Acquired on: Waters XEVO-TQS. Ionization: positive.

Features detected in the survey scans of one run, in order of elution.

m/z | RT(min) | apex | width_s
202.942 | 2.00 | 7.1e6 | 35
225.285 | 2.58 | 7.3e6 | 19
217.091 | 2.69 | 7.1e6 | 16
140.905 | 3.22 | 6.6e6 | 41
210.112 | 3.43 | 6.6e6 | 38
202.046 | 3.53 | 7.4e6 | 82
186.297 | 3.59 | 6.0e6 | 19
367.596 | 3.69 | 7.3e6 | 19
209.920 | 3.69 | 6.6e6 | 38
346.150 | 3.80 | 6.5e6 | 35
201.790 | 3.80 | 6.4e6 | 16
224.581 | 3.90 | 6.9e6 | 25
199.421 | 3.90 | 6.9e6 | 73
348.071 | 4.01 | 6.9e6 | 32
162.545 | 4.01 | 6.8e6 | 32
326.049 | 4.06 | 7.2e6 | 19
367.660 | 4.06 | 6.4e6 | 44
104.796 | 4.11 | 7.3e6 | 123
104.860 | 4.11 | 7.3e6 | 127
349.927 | 4.11 | 6.8e6 | 19
349.735 | 4.11 | 6.6e6 | 32
369.964 | 4.22 | 7.2e6 | 32
105.116 | 4.22 | 6.8e6 | 111
349.671 | 4.22 | 6.2e6 | 16
206.463 | 4.38 | 6.5e6 | 95
199.805 | 4.38 | 6.3e6 | 35
252.173 | 4.43 | 6.3e6 | 22
251.853 | 4.48 | 7.0e6 | 28
174.965 | 4.59 | 6.3e6 | 32
165.298 | 4.69 | 6.7e6 | 73
331.747 | 4.69 | 6.5e6 | 98
219.331 | 4.69 | 6.3e6 | 32
234.824 | 4.75 | 6.2e6 | 13
235.080 | 4.75 | 5.9e6 | 16
241.802 | 4.80 | 7.3e6 | 22
241.994 | 4.80 | 7.3e6 | 25
233.352 | 4.80 | 7.0e6 | 16
242.250 | 4.80 | 6.9e6 | 16
173.108 | 4.80 | 6.8e6 | 16
215.362 | 4.80 | 6.7e6 | 32
